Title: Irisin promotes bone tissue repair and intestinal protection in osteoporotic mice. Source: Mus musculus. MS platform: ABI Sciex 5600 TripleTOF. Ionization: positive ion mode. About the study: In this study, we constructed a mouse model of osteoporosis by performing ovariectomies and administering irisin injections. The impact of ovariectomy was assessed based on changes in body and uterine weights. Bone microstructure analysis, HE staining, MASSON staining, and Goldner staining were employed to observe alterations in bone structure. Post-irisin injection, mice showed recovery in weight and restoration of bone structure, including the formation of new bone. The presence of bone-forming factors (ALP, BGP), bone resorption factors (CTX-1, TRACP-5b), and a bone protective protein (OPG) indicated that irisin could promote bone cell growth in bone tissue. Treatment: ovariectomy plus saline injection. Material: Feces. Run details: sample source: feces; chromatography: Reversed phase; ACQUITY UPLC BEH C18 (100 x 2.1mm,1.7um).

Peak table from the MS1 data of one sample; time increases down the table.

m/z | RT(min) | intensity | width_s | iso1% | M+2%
414.2988 | 4.69 | 7.6e5 | 5 | - | -
114.0552 | 4.69 | 7.3e5 | 208 | - | -
943.5250 | 4.70 | 5.8e6 | 4 | 51 | 21
290.2685 | 4.70 | 3.0e6 | 5 | - | -
311.2213 | 4.70 | 2.5e6 | 15 | - | -
429.2611 | 4.70 | 1.8e6 | 5 | - | -
123.0804 | 4.70 | 1.3e6 | 13 | - | -
361.2737 | 4.70 | 7.8e5 | 9 | - | -
145.0495 | 4.70 | 7.0e5 | 93 | - | -
406.3526 | 4.71 | 5.2e6 | 4 | 25 | -
320.2948 | 4.71 | 2.3e6 | 8 | 27 | -
265.1797 | 4.71 | 7.9e5 | 7 | - | -
237.1486 | 4.71 | 7.4e5 | 10 | - | -
655.2754 | 4.73 | 6.6e6 | 4 | 43 | -
287.2213 | 4.73 | 1.9e6 | 6 | - | -
496.3416 | 4.73 | 1.8e6 | 5 | - | -
517.2979 | 4.73 | 1.8e6 | 5 | - | -
269.2110 | 4.73 | 1.7e6 | 4 | - | -
359.2217 | 4.73 | 8.3e5 | 13 | - | -
261.1846 | 4.73 | 7.6e5 | 10 | - | -
251.2001 | 4.73 | 7.4e5 | 8 | - | -
299.2367 | 4.74 | 5.5e6 | 6 | 23 | -
328.1414 | 4.74 | 3.9e6 | 4 | 37 | -
403.3530 | 4.74 | 1.6e6 | 3 | - | -
317.2474 | 4.74 | 1.5e6 | 14 | - | -
456.3315 | 4.74 | 1.2e6 | 3 | - | -
435.2857 | 4.74 | 1.2e6 | 7 | - | -
363.2531 | 4.74 | 1.1e6 | 7 | - | -
281.2263 | 4.74 | 1.1e6 | 6 | - | -
231.1743 | 4.74 | 7.7e5 | 6 | - | -
426.3211 | 4.76 | 2.7e6 | 8 | - | -
273.6385 | 4.76 | 1.1e6 | 19 | - | -
244.2634 | 4.77 | 5.2e6 | 5 | 18 | -
302.2145 | 4.77 | 4.3e6 | 3 | 17 | -
254.2477 | 4.77 | 3.6e6 | 5 | - | -
286.1658 | 4.77 | 3.3e6 | 27 | - | -
464.2829 | 4.77 | 3.0e6 | 6 | 32 | -
482.2937 | 4.77 | 1.6e6 | 6 | - | -
264.1316 | 4.77 | 9.7e5 | 19 | - | -
346.2048 | 4.77 | 8.4e5 | 8 | - | -
411.3584 | 4.77 | 7.9e5 | 3 | - | -
460.3134 | 4.77 | 7.3e5 | 12 | - | -
175.0601 | 4.78 | 1.5e6 | 4 | - | -
367.1180 | 4.78 | 1.0e6 | 10 | - | -
287.1406 | 4.78 | 9.9e5 | 5 | - | -
85.0289 | 4.78 | 8.3e5 | 10 | - | -
553.2825 | 4.78 | 8.1e5 | 3 | - | -
145.0352 | 4.78 | 7.2e5 | 27 | - | -
355.2951 | 4.79 | 8.1e5 | 4 | - | -
485.2680 | 4.81 | 1.2e6 | 5 | - | -
318.2802 | 4.81 | 9.0e5 | 8 | - | -
387.2531 | 4.82 | 5.8e6 | 9 | - | -
387.3579 | 4.82 | 3.8e6 | 4 | 25 | -
409.2952 | 4.84 | 4.6e6 | 4 | 18 | -
423.3618 | 4.84 | 2.9e6 | 6 | - | -
379.2953 | 4.84 | 2.4e6 | 6 | 23 | -
913.5150 | 4.84 | 8.7e5 | 4 | - | -
425.3050 | 4.85 | 3.9e6 | 6 | 30 | -
409.3100 | 4.85 | 2.7e6 | 10 | 28 | -
228.1958 | 4.85 | 2.7e6 | 8 | - | -
442.3526 | 4.85 | 2.2e6 | 3 | - | -
317.6800 | 4.85 | 2.1e6 | 6 | 39 | -
445.3310 | 4.85 | 2.1e6 | 9 | 36 | -
369.2425 | 4.85 | 1.8e6 | 8 | 31 | -
388.2563 | 4.85 | 1.6e6 | 10 | - | -
457.3658 | 4.85 | 1.4e6 | 14 | - | -
275.1640 | 4.85 | 1.4e6 | 4 | - | -
289.1795 | 4.85 | 1.0e6 | 7 | - | -
442.3757 | 4.85 | 9.6e5 | 6 | - | -
261.1485 | 4.85 | 9.1e5 | 4 | - | -
361.2850 | 4.85 | 8.8e5 | 7 | - | -
490.3519 | 4.85 | 8.6e5 | 8 | - | -
243.1379 | 4.85 | 7.7e5 | 3 | - | -
305.2108 | 4.86 | 1.4e6 | 5 | - | -
462.3039 | 4.86 | 1.3e6 | 4 | 39 | -
383.1886 | 4.86 | 9.4e5 | 6 | - | -
343.2956 | 4.86 | 7.4e5 | 3 | - | -
313.2373 | 4.88 | 3.1e6 | 13 | 17 | -
797.4677 | 4.88 | 2.1e6 | 4 | 45 | -
243.6300 | 4.88 | 9.4e5 | 8 | - | -
445.3044 | 4.89 | 4.5e6 | 6 | 30 | -
256.2635 | 4.89 | 3.1e6 | 6 | - | -
264.1432 | 4.89 | 1.1e6 | 15 | - | -
258.2792 | 4.90 | 2.6e6 | 4 | - | -
418.3892 | 4.90 | 1.3e6 | 5 | - | -
522.4268 | 4.90 | 9.6e5 | 6 | - | -
319.1540 | 4.90 | 9.4e5 | 6 | - | -
99.0140 | 4.90 | 8.0e5 | 12 | - | -
345.0971 | 4.90 | 7.5e5 | 10 | - | -
328.2305 | 4.91 | 1.1e6 | 4 | - | -
316.2846 | 4.92 | 2.8e6 | 10 | - | -
448.3275 | 4.92 | 1.0e6 | 10 | - | -
109.0226 | 4.92 | 9.0e5 | 20 | - | -
503.2996 | 4.92 | 8.8e5 | 10 | - | -
249.1960 | 4.92 | 7.6e5 | 5 | - | -
421.3100 | 4.93 | 3.5e6 | 9 | 32 | -
288.2898 | 4.93 | 2.8e6 | 5 | - | -
385.2374 | 4.93 | 2.2e6 | 6 | 21 | -
279.0934 | 4.93 | 1.4e6 | 8 | - | -
429.3368 | 4.93 | 8.7e5 | 9 | - | -
